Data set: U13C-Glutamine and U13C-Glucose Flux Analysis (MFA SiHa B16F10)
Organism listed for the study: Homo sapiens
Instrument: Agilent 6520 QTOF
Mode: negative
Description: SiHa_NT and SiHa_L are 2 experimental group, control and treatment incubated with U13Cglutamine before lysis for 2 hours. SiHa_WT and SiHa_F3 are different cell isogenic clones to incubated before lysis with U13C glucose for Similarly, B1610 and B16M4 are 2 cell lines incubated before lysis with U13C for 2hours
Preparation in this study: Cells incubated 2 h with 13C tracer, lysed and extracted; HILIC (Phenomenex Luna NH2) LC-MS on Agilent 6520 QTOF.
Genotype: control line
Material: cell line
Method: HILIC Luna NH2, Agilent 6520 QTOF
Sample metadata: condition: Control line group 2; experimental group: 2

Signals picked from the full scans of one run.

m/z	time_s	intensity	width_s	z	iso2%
216.981	983	1.3e4	14	-	-
174.941	987	1.1e4	5	-	-
274.894	987	7.6e3	21	-	-
252.914	988	2.6e4	12	-	-
216.911	988	6.6e3	14	-	-
96.962	988	5.7e3	11	-	-
348.904	988	4.6e3	14	1	-
118.942	989	1.4e4	19	-	-
254.908	989	4.5e3	12	-	-
330.887	990	5.0e3	12	1	-
334.863	991	6.9e3	20	-	-
288.950	993	8.9e3	12	1	13
265.042	993	6.9e3	22	-	-
1040.036	996	1.0e4	4	1	-
965.999	996	5.3e3	4	-	-
121.029	1001	4.5e3	15	-	-
286.912	1001	4.3e3	43	-	-
980.019	1005	2.2e5	4	1	-
119.035	1005	5.3e4	4	1	-
805.987	1005	3.3e4	4	1	-
1040.044	1005	2.6e4	4	1	-
955.976	1005	2.1e4	4	1	31
966.005	1005	1.9e4	4	1	-
982.996	1005	6.9e3	6	-	-
705.991	1005	4.8e3	4	-	-
999.925	1005	4.3e3	4	-	-
805.987	1012	2.4e4	4	1	-
1040.042	1012	1.9e4	4	1	-
955.974	1012	1.6e4	4	1	32
966.006	1012	1.3e4	4	1	-
983.000	1012	5.0e3	4	-	-
611.144	1019	5.6e3	25	-	-
615.155	1019	5.0e3	21	-	-
980.015	1021	2.6e5	4	1	5
119.036	1021	5.3e4	4	1	-
805.984	1021	3.7e4	4	1	-
1040.037	1021	3.2e4	3	1	-
955.969	1021	2.5e4	3	1	34
965.999	1021	2.2e4	3	1	-
982.994	1021	7.9e3	4	-	-
705.990	1021	4.8e3	4	-	-
1001.921	1021	4.6e3	5	-	-
613.149	1022	6.3e3	23	-	-
614.152	1023	4.6e3	23	-	-
771.317	1029	5.5e3	14	1	-
263.006	1032	6.3e3	19	-	-
252.923	1032	5.3e3	13	-	-
234.915	1033	1.2e4	15	-	-
174.948	1034	2.7e4	22	-	-
312.890	1034	5.6e3	12	1	32
544.189	1035	3.5e4	10	1	6
457.157	1036	4.4e4	9	1	5
195.906	1046	3.4e4	30	-	-
273.883	1046	1.2e4	36	-	-
159.892	1046	5.8e3	28	-	-
194.906	1047	2.1e5	30	-	-
176.896	1047	3.2e4	29	-	-
350.859	1047	9.8e3	44	1	-
177.895	1047	5.9e3	30	-	-
272.883	1049	5.5e4	35	-	-
116.929	1049	4.2e4	26	-	-
196.905	1049	1.8e4	29	1	-
117.929	1049	5.0e3	27	-	-
274.883	1053	8.6e3	46	-	-
192.909	1054	1.3e4	45	-	-
119.036	1074	3.2e4	4	1	-
1040.039	1074	1.7e4	4	1	-
966.001	1074	8.0e3	5	1	11
980.017	1091	2.7e5	4	1	-
119.036	1091	5.9e4	4	1	-
1040.037	1091	3.9e4	4	1	-
805.986	1091	3.9e4	4	1	-
966.000	1091	1.8e4	4	1	10
982.997	1091	7.5e3	4	1	-
999.923	1091	5.3e3	4	-	-
1001.919	1091	5.2e3	4	-	-
705.992	1091	4.9e3	4	-	-
196.036	1092	1.7e4	20	-	-
193.026	1093	3.8e4	20	-	-
191.019	1094	6.6e4	20	1	-
194.030	1094	2.3e4	20	-	-
195.033	1094	2.1e4	22	-	-
197.039	1094	5.1e3	21	-	-
111.009	1095	4.9e3	20	-	-
980.017	1097	3.0e5	4	1	4
119.036	1097	5.0e4	4	-	-
805.986	1097	3.7e4	4	1	-
1040.039	1097	3.1e4	4	1	-
965.999	1097	1.5e4	4	1	-
982.998	1097	6.1e3	4	-	-
705.991	1097	5.0e3	4	-	-
176.895	1102	5.9e3	9	-	-
980.020	1104	2.3e5	4	1	-
119.035	1104	3.5e4	4	1	-
805.988	1104	2.7e4	4	1	-
1040.044	1104	1.8e4	4	1	-
966.003	1104	9.0e3	4	-	-
176.896	1106	6.5e3	39	-	-
980.018	1114	3.0e5	4	1	4
119.035	1114	4.8e4	4	1	1
